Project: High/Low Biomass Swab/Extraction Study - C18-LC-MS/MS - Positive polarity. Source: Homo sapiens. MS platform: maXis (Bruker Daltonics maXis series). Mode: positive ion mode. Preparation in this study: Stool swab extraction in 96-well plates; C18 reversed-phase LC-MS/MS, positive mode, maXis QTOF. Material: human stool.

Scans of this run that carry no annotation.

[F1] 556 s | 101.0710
-----
• 89.7504 [2%]
• 101.0707 [100%]
-----

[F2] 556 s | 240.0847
-----
• 105.0332 [22%]
• 111.1176 [12%]
• 122.8619 [25%]
• 133.0868 [19%]
• 155.0570 [12%]
• 158.0844 [14%]
• 159.0811 [7%]
• 161.0708 [19%]
• 163.0754 [20%]
• 171.1582 [22%]
• 172.0965 [100%]
• 173.1041 [13%]
• 174.0680 [21%]
• 180.0574 [22%]
• 181.1930 [22%]
• 188.9881 [21%]
• 194.0756 [12%]
• 195.1129 [13%]
• 196.0917 [13%]
• 196.8441 [13%]
• 199.1185 [16%]
• 199.1437 [10%]
• 208.1026 [5%]
• 240.0869 [49%]
-----

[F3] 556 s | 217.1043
-----
• 80.9477 [24%]
• 82.9454 [20%]
• 101.0594 [61%]
• 101.9568 [3%]
• 110.0763 [35%]
• 158.0817 [35%]
• 176.0805 [16%]
• 176.1095 [32%]
• 177.1268 [45%]
• 183.1062 [20%]
• 189.0674 [30%]
• 199.1269 [20%]
• 217.1057 [100%]
-----

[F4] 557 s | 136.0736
-----
• 94.0673 [37%]
• 109.0774 [38%]
• 119.0616 [37%]
• 120.0725 [23%]
• 136.0771 [100%]
-----

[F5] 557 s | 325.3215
-----
• 85.9416 [47%]
• 90.9775 [43%]
• 97.0976 [70%]
• 98.9242 [80%]
• 106.0647 [85%]
• 133.0845 [64%]
• 148.9391 [72%]
• 158.9632 [94%]
• 167.1759 [68%]
• 177.1241 [57%]
• 186.1128 [56%]
• 202.0949 [52%]
• 213.0099 [74%]
• 227.0909 [63%]
• 236.0796 [41%]
• 241.0945 [52%]
• 256.0670 [47%]
• 265.1175 [40%]
• 266.1187 [48%]
• 268.1790 [62%]
• 282.3102 [62%]
• 284.2025 [59%]
• 284.2963 [58%]
• 285.2827 [58%]
• 305.2901 [62%]
• 308.2920 [47%]
• 323.2853 [58%]
• 325.3208 [100%]
-----

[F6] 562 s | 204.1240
-----
• 101.0582 [24%]
• 128.1716 [15%]
• 144.1052 [19%]
• 161.0856 [22%]
• 162.9076 [20%]
• 163.0853 [15%]
• 164.8266 [2%]
• 185.0832 [14%]
• 188.1086 [9%]
• 204.1266 [100%]
-----

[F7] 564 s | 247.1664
-----
• 80.9456 [40%]
• 101.0551 [12%]
• 124.0848 [100%]
• 125.0952 [30%]
• 128.9696 [27%]
• 148.0834 [18%]
• 156.0881 [26%]
• 162.9023 [27%]
• 166.0949 [34%]
• 169.1064 [14%]
• 172.0973 [26%]
• 178.0596 [24%]
• 178.0960 [26%]
• 181.0801 [22%]
• 186.1069 [31%]
• 188.1194 [28%]
• 189.1105 [30%]
• 190.1125 [27%]
• 192.1052 [22%]
• 200.8639 [20%]
• 204.1259 [13%]
• 207.1452 [14%]
• 219.1759 [19%]
• 229.1352 [21%]
• 229.1562 [28%]
• 247.1658 [38%]
-----

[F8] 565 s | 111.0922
-----
• 110.0709 [40%]
• 110.9372 [6%]
• 111.0638 [10%]
• 111.0918 [100%]
-----

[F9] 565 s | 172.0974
-----
• 77.8789 [8%]
• 87.0435 [24%]
• 102.0510 [30%]
• 154.0827 [20%]
• 172.0939 [100%]
-----

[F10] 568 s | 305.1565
-----
• 138.0728 [15%]
• 155.0491 [6%]
• 190.1619 [9%]
• 197.1058 [9%]
• 207.1252 [9%]
• 210.0857 [11%]
• 218.9317 [9%]
• 228.9065 [2%]
• 231.0956 [9%]
• 249.0897 [8%]
• 269.8772 [10%]
• 281.0598 [10%]
• 286.0783 [10%]
• 286.1221 [7%]
• 303.1046 [9%]
• 303.1324 [8%]
• 305.1552 [100%]
-----

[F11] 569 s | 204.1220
-----
• 87.0472 [40%]
• 90.9823 [30%]
• 101.0570 [30%]
• 115.0754 [43%]
• 117.9597 [20%]
• 121.0765 [18%]
• 130.0869 [100%]
• 134.9994 [25%]
• 143.0867 [28%]
• 143.9681 [22%]
• 144.1026 [31%]
• 153.0996 [17%]
• 157.9743 [15%]
• 160.0879 [25%]
• 160.1156 [17%]
• 161.9624 [27%]
• 163.0827 [23%]
• 164.1152 [21%]
• 171.9729 [35%]
• 177.1105 [29%]
• 188.1114 [23%]
• 204.1207 [79%]
-----

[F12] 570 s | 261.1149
-----
• 87.0456 [51%]
• 103.0620 [51%]
• 117.0893 [72%]
• 130.0629 [55%]
• 147.0816 [55%]
• 158.9634 [49%]
• 163.0857 [51%]
• 168.0770 [59%]
• 172.1403 [28%]
• 184.1086 [76%]
• 190.8569 [59%]
• 200.1186 [42%]
• 202.1262 [100%]
• 203.0402 [57%]
• 219.1473 [74%]
• 225.1419 [61%]
• 230.1846 [64%]
• 243.8779 [51%]
• 259.2778 [54%]
-----

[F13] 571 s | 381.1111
-----
• 99.1162 [100%]
• 136.9821 [37%]
• 158.9583 [38%]
• 171.1453 [41%]
• 196.1754 [50%]
• 217.0801 [48%]
• 226.9533 [69%]
• 254.1002 [48%]
• 268.1238 [39%]
• 277.2870 [37%]
• 279.0047 [51%]
• 283.1144 [38%]
• 283.1545 [47%]
• 289.8446 [52%]
• 294.1286 [50%]
• 304.2664 [43%]
• 310.1171 [57%]
• 315.1688 [46%]
• 322.9139 [68%]
• 338.3423 [58%]
• 339.1949 [51%]
• 341.1421 [66%]
• 350.8831 [47%]
• 363.3016 [68%]
• 366.3110 [53%]
• 379.1671 [44%]
• 379.1966 [64%]
• 379.2337 [75%]
-----

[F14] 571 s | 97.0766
-----
• 97.0759 [100%]
-----

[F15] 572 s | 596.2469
-----
• 81.0300 [8%]
• 172.0933 [13%]
• 173.1512 [8%]
• 190.1269 [8%]
• 210.0519 [10%]
• 216.9190 [8%]
• 243.1023 [11%]
• 244.1636 [8%]
• 252.1261 [9%]
• 268.8274 [10%]
• 281.0994 [9%]
• 281.1307 [8%]
• 291.9979 [8%]
• 308.8789 [8%]
• 309.2878 [8%]
• 319.2160 [8%]
• 337.1055 [11%]
• 339.1180 [8%]
• 365.0487 [8%]
• 365.1387 [100%]
• 366.1424 [19%]
• 367.1387 [13%]
• 372.1944 [8%]
• 393.2465 [8%]
• 483.4685 [9%]
• 519.2097 [8%]
• 558.5017 [9%]
• 594.3843 [8%]
-----

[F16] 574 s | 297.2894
-----
• 90.9806 [28%]
• 97.0974 [32%]
• 128.0006 [4%]
• 143.1176 [20%]
• 162.9101 [27%]
• 163.9038 [15%]
• 170.1293 [51%]
• 174.1017 [29%]
• 184.8873 [60%]
• 214.1164 [42%]
• 215.1358 [48%]
• 216.1753 [11%]
• 218.0913 [43%]
• 225.1561 [18%]
• 226.9407 [21%]
• 254.1453 [21%]
• 255.3003 [39%]
• 257.0792 [33%]
• 275.2638 [32%]
• 281.1133 [36%]
• 281.1433 [35%]
• 295.1823 [36%]
• 295.3189 [49%]
• 297.2867 [100%]
-----

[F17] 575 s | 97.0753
-----
• 96.0579 [22%]
• 97.0759 [100%]
-----

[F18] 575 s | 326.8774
-----
• 90.9778 [100%]
• 113.0623 [47%]
• 133.0751 [32%]
• 158.9653 [30%]
• 162.9075 [33%]
• 172.0980 [39%]
• 181.0000 [21%]
• 190.0469 [52%]
• 191.0569 [38%]
• 205.1556 [25%]
• 211.1621 [28%]
• 215.1416 [34%]
• 227.2103 [37%]
• 230.8691 [25%]
• 246.0741 [36%]
• 250.1610 [23%]
• 259.0338 [35%]
• 261.1307 [21%]
• 266.1830 [32%]
• 283.1838 [22%]
• 285.3022 [42%]
• 286.2971 [27%]
• 291.1822 [30%]
• 307.2239 [23%]
• 313.1415 [33%]
• 325.1974 [84%]
• 325.2608 [33%]
• 325.3226 [65%]
-----

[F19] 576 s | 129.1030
-----
• 128.0479 [9%]
• 128.0848 [16%]
• 129.0465 [4%]
• 129.0668 [11%]
• 129.1028 [100%]
• 129.1413 [13%]
-----

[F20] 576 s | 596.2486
-----
• 89.0595 [11%]
• 100.9213 [8%]
• 133.0842 [19%]
• 142.8656 [9%]
• 147.0932 [11%]
• 158.9654 [11%]
• 172.0988 [8%]
• 224.0774 [10%]
• 226.9599 [16%]
• 248.8640 [9%]
• 254.0966 [21%]
• 337.0973 [8%]
• 338.1132 [11%]
• 351.2173 [8%]
• 354.3392 [8%]
• 362.9273 [9%]
• 365.1359 [100%]
• 366.1379 [38%]
• 367.1423 [8%]
• 388.0974 [11%]
• 389.8463 [13%]
• 406.3316 [9%]
• 408.1652 [10%]
• 462.8737 [10%]
• 573.3845 [8%]
• 593.3216 [8%]
• 593.4233 [12%]
• 594.4941 [10%]
-----

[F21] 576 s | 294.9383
-----
• 90.9766 [97%]
• 114.1303 [26%]
• 147.0884 [54%]
• 151.1452 [28%]
• 154.0620 [50%]
• 158.9632 [79%]
• 159.9621 [35%]
• 161.1360 [43%]
• 165.1662 [65%]
• 167.0881 [27%]
• 169.0703 [33%]
• 171.0251 [28%]
• 173.0997 [44%]
• 194.0918 [42%]
• 226.9506 [79%]
• 226.9886 [37%]
• 227.9511 [46%]
• 229.0902 [30%]
• 249.1478 [42%]
• 252.8695 [36%]
• 254.1009 [40%]
• 257.8384 [39%]
• 266.2544 [39%]
• 267.1440 [37%]
• 269.1136 [25%]
• 291.1280 [51%]
• 293.1830 [100%]
• 293.2180 [30%]
-----

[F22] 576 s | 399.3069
-----
• 78.1107 [12%]
• 91.0963 [10%]
• 96.9172 [7%]
• 147.0064 [10%]
• 148.9800 [6%]
• 152.8611 [10%]
• 162.9913 [7%]
• 167.0830 [8%]
• 169.1375 [10%]
• 172.1398 [9%]
• 184.8933 [6%]
• 190.9003 [6%]
• 220.0452 [8%]
• 243.0675 [7%]
• 255.0970 [7%]
• 283.2641 [12%]
• 296.2900 [8%]
• 298.1272 [7%]
• 301.2075 [9%]
• 303.8252 [7%]
• 329.2315 [8%]
• 337.1063 [9%]
• 341.2549 [11%]
• 343.2448 [10%]
• 354.9158 [9%]
• 386.9820 [8%]
• 397.2417 [10%]
• 399.3087 [100%]
-----

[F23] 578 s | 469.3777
-----
• 110.0803 [27%]
• 111.0944 [31%]
• 129.1028 [31%]
• 132.9834 [31%]
• 149.1039 [35%]
• 172.0996 [31%]
• 178.1281 [28%]
• 184.8832 [32%]
• 205.0334 [36%]
• 225.1145 [30%]
• 233.0039 [27%]
• 239.0793 [31%]
• 251.1118 [39%]
• 254.0947 [28%]
• 258.1324 [34%]
• 281.1268 [42%]
• 284.8181 [27%]
• 288.1911 [41%]
• 308.1588 [34%]
• 352.8127 [39%]
• 354.8748 [31%]
• 368.2648 [27%]
• 399.8534 [29%]
• 429.3239 [26%]
• 467.1872 [27%]
• 467.3672 [39%]
• 467.4122 [48%]
• 469.3752 [100%]
-----

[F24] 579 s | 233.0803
-----
• 87.0437 [19%]
• 130.0846 [19%]
• 151.0284 [6%]
• 154.1326 [10%]
• 156.0763 [18%]
• 161.0810 [7%]
• 172.0979 [100%]
• 173.0993 [22%]
• 184.8890 [14%]
• 190.9063 [24%]
• 191.9021 [13%]
• 192.1500 [16%]
• 194.1394 [18%]
• 198.1603 [16%]
• 203.0260 [15%]
• 217.1094 [13%]
• 233.0814 [81%]
-----

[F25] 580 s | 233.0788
-----
• 87.0433 [91%]
• 112.0752 [35%]
• 124.0902 [45%]
• 130.0854 [42%]
• 146.0848 [37%]
• 149.0700 [31%]
• 162.0992 [37%]
• 171.0877 [32%]
• 172.0976 [73%]
• 172.1243 [35%]
• 173.0594 [4%]
• 173.0960 [28%]
• 174.1177 [31%]
• 189.1150 [29%]
• 190.9060 [27%]
• 217.1940 [34%]
• 233.0796 [100%]
-----

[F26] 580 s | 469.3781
-----
• 129.1034 [12%]
• 132.9881 [9%]
• 146.9993 [10%]
• 163.0016 [10%]
• 173.1065 [9%]
• 180.9868 [14%]
• 190.0882 [12%]
• 216.9186 [18%]
• 219.1733 [13%]
• 225.1146 [17%]
• 226.9502 [10%]
• 258.1325 [10%]
• 268.1212 [12%]
• 270.0835 [10%]
• 272.1426 [13%]
• 274.2458 [9%]
• 287.1694 [13%]
• 288.1710 [25%]
• 292.1639 [12%]
• 338.1040 [12%]
• 435.3804 [9%]
• 460.6570 [9%]
• 466.5314 [11%]
• 467.2651 [11%]
• 467.3207 [10%]
• 467.3568 [20%]
• 467.4020 [25%]
• 469.3810 [100%]
-----

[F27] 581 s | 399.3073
-----
• 96.9193 [19%]
• 131.0623 [17%]
• 162.9991 [13%]
• 163.0727 [24%]
• 172.0018 [13%]
• 172.0878 [11%]
• 172.1326 [17%]
• 189.1629 [19%]
• 205.0876 [12%]
• 216.9157 [10%]
• 280.9969 [17%]
• 281.0736 [26%]
• 284.8125 [10%]
• 286.7484 [18%]
• 315.1823 [11%]
• 329.2499 [10%]
• 333.1758 [11%]
• 334.3199 [9%]
• 352.7993 [11%]
• 352.8255 [17%]
• 352.8778 [14%]
• 355.2140 [17%]
• 357.2836 [13%]
• 395.4212 [18%]
• 396.4617 [9%]
• 397.2930 [18%]
• 397.3727 [15%]
• 399.3090 [100%]
-----

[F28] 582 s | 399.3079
-----
• 86.0944 [9%]
• 88.0741 [7%]
• 90.9729 [9%]
• 118.9723 [7%]
• 167.0468 [7%]
• 167.1445 [9%]
• 185.1073 [7%]
• 197.1085 [9%]
• 205.0785 [7%]
• 220.0862 [7%]
• 224.0712 [9%]
• 225.1558 [13%]
• 233.0824 [10%]
• 270.9658 [9%]
• 302.8242 [7%]
• 315.1710 [9%]
• 321.3068 [11%]
• 322.1627 [9%]
• 330.0541 [8%]
• 330.2481 [9%]
• 331.0627 [9%]
• 354.8779 [9%]
• 360.0880 [8%]
• 397.2172 [10%]
• 397.2706 [11%]
• 397.3123 [8%]
• 397.4590 [8%]
• 399.3058 [100%]
-----

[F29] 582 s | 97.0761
-----
• 97.0755 [100%]
• 97.1365 [15%]
• 97.2913 [41%]
-----

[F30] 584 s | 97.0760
-----
• 75.6423 [32%]
• 97.0765 [100%]
-----

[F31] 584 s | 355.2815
-----
• 77.9562 [30%]
• 97.1053 [20%]
• 111.1195 [21%]
• 127.1473 [16%]
• 141.0252 [25%]
• 172.0955 [16%]
• 181.0589 [15%]
• 219.0231 [17%]
• 220.0718 [20%]
• 224.1995 [22%]
• 226.9477 [40%]
• 230.1357 [18%]
• 239.1561 [24%]
• 242.1200 [15%]
• 242.8475 [17%]
• 247.2389 [17%]
• 254.1517 [16%]
• 259.2355 [14%]
• 284.9968 [22%]
• 290.8330 [19%]
• 296.1601 [19%]
• 303.1846 [17%]
• 317.0556 [17%]
• 320.2568 [18%]
• 338.3456 [16%]
• 353.1834 [19%]
• 353.3524 [35%]
• 355.2843 [100%]
-----

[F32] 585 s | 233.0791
-----
• 87.0442 [38%]
• 109.1062 [38%]
• 124.0812 [34%]
• 130.0580 [29%]
• 130.0989 [32%]
• 136.0850 [28%]
• 149.0286 [17%]
• 149.0456 [12%]
• 159.0858 [28%]
• 162.1042 [30%]
• 169.1143 [23%]
• 172.0989 [100%]
• 173.0985 [42%]
• 173.1299 [28%]
• 175.0580 [20%]
• 175.0843 [18%]
• 177.1344 [28%]
• 185.8901 [29%]
• 190.1429 [26%]
• 191.0707 [32%]
• 191.2384 [10%]
• 192.2019 [7%]
• 192.9026 [34%]
• 216.1344 [31%]
• 233.0799 [92%]
-----

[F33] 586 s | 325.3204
-----
• 90.9810 [27%]
• 101.0672 [21%]
• 121.0306 [2%]
• 158.9625 [41%]
• 160.9191 [23%]
• 168.0739 [19%]
• 172.0980 [31%]
• 180.8288 [32%]
• 183.0601 [9%]
• 186.2101 [10%]
• 196.0829 [16%]
• 202.0888 [23%]
• 226.9526 [17%]
• 227.2283 [22%]
• 238.1271 [20%]
• 240.9766 [17%]
• 258.8898 [21%]
• 267.1342 [17%]
• 268.1100 [12%]
• 285.2787 [18%]
• 296.1155 [12%]
• 306.1272 [14%]
• 320.8262 [18%]
• 323.1809 [8%]
• 323.2488 [21%]
• 323.2953 [16%]
• 325.3223 [100%]
-----

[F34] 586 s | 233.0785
-----
• 87.0453 [43%]
• 88.0469 [39%]
• 151.1257 [23%]
• 162.1218 [22%]
• 172.0719 [32%]
• 172.0952 [76%]
• 173.0958 [26%]
• 175.1237 [19%]
• 176.1118 [40%]
• 185.8901 [23%]
• 190.8986 [51%]
• 199.1517 [27%]
• 204.1175 [23%]
• 215.1737 [21%]
• 216.1109 [29%]
• 217.0999 [30%]
• 231.1501 [26%]
• 233.0784 [100%]
-----

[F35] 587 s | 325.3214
-----
• 90.9743 [40%]
• 101.0751 [45%]
• 132.9833 [23%]
• 151.0620 [20%]
• 158.9678 [31%]
• 172.1006 [26%]
• 177.1051 [33%]
• 189.1270 [35%]
• 190.9075 [24%]
• 191.0623 [52%]
• 198.2239 [27%]
• 207.0937 [22%]
• 223.2418 [25%]
• 236.0850 [28%]
• 251.9976 [26%]
• 257.0408 [34%]
• 259.1041 [22%]
• 267.1601 [28%]
• 279.1830 [23%]
• 291.2601 [34%]
• 292.2280 [26%]
• 298.1545 [23%]
• 308.2283 [29%]
• 309.2343 [38%]
• 322.1629 [30%]
• 323.1506 [23%]
• 323.3058 [24%]
• 325.3259 [100%]
-----

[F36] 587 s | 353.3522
-----
• 90.9882 [32%]
• 129.1029 [35%]
• 134.9993 [22%]
• 135.1171 [30%]
• 148.9702 [44%]
• 158.0741 [20%]
• 160.0928 [23%]
• 162.0661 [24%]
• 196.1691 [32%]
• 216.9265 [29%]
• 217.0735 [26%]
• 218.9229 [28%]
• 226.8507 [24%]
• 226.9531 [34%]
• 283.2740 [24%]
• 284.1212 [20%]
• 285.1476 [20%]
• 287.1353 [30%]
• 293.0851 [21%]
• 304.2342 [19%]
• 312.1747 [22%]
• 312.2027 [30%]
• 330.7121 [28%]
• 331.9171 [20%]
• 334.1667 [21%]
• 351.2112 [34%]
• 351.3475 [73%]
• 353.3512 [100%]
-----

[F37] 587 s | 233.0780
-----
• 86.0981 [18%]
• 110.0719 [26%]
• 124.0855 [16%]
• 129.9491 [4%]
• 133.0750 [13%]
• 139.1238 [9%]
• 163.1105 [13%]
• 169.1969 [19%]
• 172.0979 [42%]
• 172.1319 [19%]
• 173.1026 [29%]
• 174.1051 [17%]
• 176.0668 [20%]
• 176.1169 [13%]
• 186.8861 [9%]
• 190.9084 [7%]
• 191.0925 [12%]
• 192.1907 [4%]
• 192.2182 [4%]
• 233.0797 [100%]
-----

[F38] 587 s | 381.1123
-----
• 98.9833 [64%]
• 142.1037 [63%]
• 172.0954 [25%]
• 186.1069 [56%]
• 245.1144 [52%]
• 254.1039 [20%]
• 272.2668 [64%]
• 297.1460 [49%]
• 304.2723 [48%]
• 309.1225 [58%]
• 311.0971 [51%]
• 311.1287 [41%]
• 321.3106 [32%]
• 334.2103 [54%]
• 338.2021 [49%]
• 338.3439 [72%]
• 339.1168 [42%]
• 339.1571 [57%]
• 345.2476 [46%]
• 347.1824 [33%]
• 363.3174 [64%]
• 365.3400 [57%]
• 379.1639 [53%]
• 379.1734 [84%]
• 379.2029 [56%]
• 379.2417 [38%]
• 379.2842 [42%]
• 381.1070 [100%]
-----

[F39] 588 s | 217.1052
-----
• 80.9508 [12%]
• 82.9422 [20%]
• 90.9805 [13%]
• 92.9405 [3%]
• 114.1366 [11%]
• 122.0585 [7%]
• 133.9273 [10%]
• 148.9347 [21%]
• 155.1209 [11%]
• 158.0852 [19%]
• 160.1985 [6%]
• 161.0123 [9%]
• 161.0855 [9%]
• 174.0912 [10%]
• 175.0947 [9%]
• 177.0892 [16%]
• 177.1184 [11%]
• 178.1093 [12%]
• 194.0031 [9%]
• 199.1069 [9%]
• 201.1007 [8%]
• 201.1373 [4%]
• 217.1068 [100%]
-----

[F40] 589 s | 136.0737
-----
• 107.0598 [87%]
• 108.0682 [67%]
• 109.0771 [63%]
• 110.0781 [80%]
• 114.0135 [100%]
• 119.0548 [67%]
-----

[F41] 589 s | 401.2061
-----
• 80.9474 [26%]
• 131.1736 [14%]
• 163.0699 [29%]
• 164.0871 [19%]
• 171.1551 [24%]
• 184.0809 [23%]
• 184.9127 [27%]
• 206.2391 [26%]
• 207.1366 [17%]
• 216.9241 [17%]
• 220.9987 [33%]
• 235.0488 [28%]
• 261.1145 [15%]
• 275.0591 [15%]
• 277.8757 [21%]
• 296.8925 [31%]
• 317.1473 [22%]
• 318.1643 [20%]
• 346.1163 [18%]
• 358.1328 [22%]
• 359.2916 [27%]
• 373.0298 [15%]
• 384.1748 [17%]
• 393.9315 [23%]
• 394.2196 [22%]
• 399.1754 [18%]
• 399.2218 [26%]
• 399.3083 [100%]
-----

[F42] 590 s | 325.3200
-----
• 90.9747 [100%]
• 124.0898 [14%]
• 131.9534 [38%]
• 141.0438 [31%]
• 144.1182 [30%]
• 147.9938 [20%]
• 158.8098 [31%]
• 158.9617 [50%]
• 184.9909 [18%]
• 199.1811 [31%]
• 199.8338 [43%]
• 211.0434 [24%]
• 217.0733 [19%]
• 223.1079 [18%]
• 227.1171 [29%]
• 242.9184 [7%]
• 261.8882 [27%]
• 266.0497 [23%]
• 280.1570 [18%]
• 285.3253 [32%]
• 307.1608 [19%]
• 308.2978 [42%]
• 309.1956 [30%]
• 322.9160 [10%]
• 323.3073 [19%]
• 325.3188 [69%]
-----

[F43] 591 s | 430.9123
-----
• 90.9519 [31%]
• 90.9773 [26%]
• 97.0619 [28%]
• 107.0843 [25%]
• 158.9607 [27%]
• 159.9617 [18%]
• 164.9027 [18%]
• 183.1268 [18%]
• 184.8853 [22%]
• 226.9500 [100%]
• 229.0083 [18%]
• 240.1557 [16%]
• 264.1297 [26%]
• 270.9817 [23%]
• 294.9321 [46%]
• 337.1090 [23%]
• 343.2585 [22%]
• 354.1511 [21%]
• 361.0765 [20%]
• 365.1387 [60%]
• 370.2005 [16%]
• 372.1157 [16%]
• 406.2343 [25%]
• 415.2439 [22%]
• 428.3055 [17%]
• 429.2194 [33%]
• 429.3167 [37%]
• 429.3512 [18%]
-----

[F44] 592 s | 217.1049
-----
• 80.9473 [22%]
• 90.9765 [30%]
• 97.0795 [16%]
• 101.0569 [13%]
• 132.9623 [10%]
• 148.9821 [14%]
• 156.0804 [8%]
• 158.0788 [12%]
• 158.9660 [21%]
• 159.0602 [7%]
• 159.0953 [21%]
• 174.1065 [17%]
• 189.1454 [14%]
• 200.0921 [15%]
• 200.1203 [20%]
• 202.7728 [6%]
• 212.0176 [23%]
• 217.1070 [100%]
-----

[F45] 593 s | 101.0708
-----
• 101.0706 [100%]
• 101.1057 [11%]
• 101.3010 [6%]
• 101.4191 [2%]
-----

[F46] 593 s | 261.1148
-----
• 121.0763 [89%]
• 138.0773 [54%]
• 138.1030 [59%]
• 161.1105 [79%]
• 172.0977 [95%]
• 189.1158 [67%]
• 198.7671 [54%]
• 200.1289 [83%]
• 202.1365 [90%]
• 203.1412 [65%]
• 207.1392 [79%]
• 216.8360 [73%]
• 218.1290 [64%]
• 218.9990 [89%]
• 220.1362 [30%]
• 227.1230 [100%]
• 230.0206 [87%]
• 241.8906 [64%]
-----

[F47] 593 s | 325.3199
-----
• 90.9804 [22%]
• 151.1425 [16%]
• 158.9601 [34%]
• 159.9492 [11%]
• 172.1003 [11%]
• 173.1269 [17%]
• 187.0001 [19%]
• 190.9713 [14%]
• 191.0652 [13%]
• 198.9942 [15%]
• 200.0951 [12%]
• 201.2301 [15%]
• 217.9382 [15%]
• 220.1097 [5%]
• 242.1257 [17%]
• 256.9735 [10%]
• 265.1487 [17%]
• 266.0917 [12%]
• 282.3074 [12%]
• 283.2703 [11%]
• 284.1879 [15%]
• 287.1719 [13%]
• 309.2619 [18%]
• 309.2864 [10%]
• 310.1296 [15%]
• 310.1751 [18%]
• 323.3075 [19%]
• 325.3198 [100%]
-----

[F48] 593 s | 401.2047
-----
• 120.9866 [8%]
• 126.0888 [7%]
• 129.0982 [5%]
• 133.0817 [10%]
• 162.9986 [12%]
• 201.0525 [10%]
• 211.0953 [12%]
• 218.1525 [11%]
• 248.0894 [13%]
• 255.0203 [7%]
• 255.0934 [10%]
• 262.0789 [15%]
• 268.1193 [11%]
• 274.1461 [11%]
• 327.2066 [9%]
• 332.9752 [10%]
• 335.2174 [7%]
• 343.1741 [9%]
• 354.2300 [10%]
• 354.8439 [10%]
• 356.1109 [9%]
• 360.1292 [8%]
• 361.1108 [12%]
• 361.2620 [13%]
• 362.0938 [14%]
• 399.3047 [100%]
-----

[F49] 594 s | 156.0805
-----
• 97.0758 [10%]
• 98.0991 [3%]
• 114.0963 [10%]
• 125.8971 [8%]
• 147.1679 [5%]
• 156.0805 [100%]
-----

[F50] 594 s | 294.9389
-----
• 90.9775 [88%]
• 135.0547 [20%]
• 142.1630 [22%]
• 158.9645 [87%]
• 159.9645 [17%]
• 161.0603 [19%]
• 180.1663 [17%]
• 181.1042 [16%]
• 199.1235 [17%]
• 199.1544 [17%]
• 199.9773 [10%]
• 212.0991 [18%]
• 213.1030 [19%]
• 214.1425 [13%]
• 226.9507 [100%]
• 227.0903 [4%]
• 227.1772 [7%]
• 235.1451 [19%]
• 236.1064 [10%]
• 240.1501 [14%]
• 240.7389 [6%]
• 257.0504 [17%]
• 265.2527 [15%]
• 269.1820 [13%]
• 293.1299 [16%]
• 293.1872 [16%]
• 293.2110 [16%]
-----

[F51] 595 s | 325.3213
-----
• 85.1011 [36%]
• 90.9761 [48%]
• 107.9690 [32%]
• 111.1131 [44%]
• 112.0793 [53%]
• 129.1006 [45%]
• 158.9640 [84%]
• 164.9618 [32%]
• 184.8938 [25%]
• 184.9830 [24%]
• 215.8858 [31%]
• 228.1372 [27%]
• 239.1590 [31%]
• 243.8864 [40%]
• 251.1241 [41%]
• 255.1318 [28%]
• 256.9738 [24%]
• 282.0172 [33%]
• 282.1842 [43%]
• 282.3100 [43%]
• 285.1309 [43%]
• 286.9096 [28%]
• 306.1862 [24%]
• 310.1685 [50%]
• 310.2561 [36%]
• 323.1557 [30%]
• 323.2951 [33%]
• 325.3221 [100%]
-----
